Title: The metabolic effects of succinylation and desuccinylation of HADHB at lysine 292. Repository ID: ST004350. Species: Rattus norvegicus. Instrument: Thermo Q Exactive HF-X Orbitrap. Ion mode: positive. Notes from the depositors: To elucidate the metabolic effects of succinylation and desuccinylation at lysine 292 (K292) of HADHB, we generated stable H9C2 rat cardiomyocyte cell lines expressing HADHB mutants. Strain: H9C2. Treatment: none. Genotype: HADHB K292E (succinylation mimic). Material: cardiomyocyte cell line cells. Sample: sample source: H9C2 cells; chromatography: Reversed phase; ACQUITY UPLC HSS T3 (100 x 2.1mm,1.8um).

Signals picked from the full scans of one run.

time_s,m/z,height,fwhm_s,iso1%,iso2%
77,131.1180,3.7e6,49,-,-
77,134.0451,2.6e6,20,-,-
77,302.1448,2.5e6,30,-,-
77,308.5837,2.0e6,4,-,-
77,429.0413,1.9e6,12,-,-
77,355.0705,1.6e6,42,-,-
77,168.0652,1.6e6,10,-,-
77,191.1042,1.3e6,5,-,-
77,466.0144,1.1e6,10,-,-
78,191.0481,2.9e6,3,-,-
78,286.6702,2.2e6,6,-,-
78,129.0523,2.0e6,5,-,-
78,135.0027,1.8e6,7,-,-
78,206.0557,1.7e6,28,-,-
78,138.0548,9.9e5,16,-,-
78,131.9746,9.6e5,7,-,-
79,119.0493,5.6e6,4,-,-
79,204.0633,4.6e6,4,-,-
79,240.1090,2.1e6,10,-,-
79,82.0657,1.8e6,8,-,-
79,226.0455,1.6e6,3,-,-
79,85.0653,1.4e6,26,-,-
79,100.9889,1.3e6,14,-,-
79,198.0976,1.2e6,12,-,-
80,364.1172,3.1e6,4,-,-
80,242.1001,2.8e6,14,-,-
80,83.0499,1.6e6,10,-,-
80,205.4384,1.5e6,18,-,-
80,166.0731,1.5e6,4,-,-
80,101.0715,1.4e6,7,-,-
80,164.0299,1.2e6,14,-,-
80,116.9951,1.2e6,13,-,-
80,338.3414,1.2e6,12,-,-
80,103.0548,1.1e6,4,-,-
80,220.1180,5.6e6,13,-,-
80,248.0321,5.4e6,6,-,-
80,384.0667,3.8e6,4,-,-
80,323.0701,3.2e6,4,-,-
80,253.9506,2.8e6,45,-,-
80,249.0544,1.7e6,7,-,-
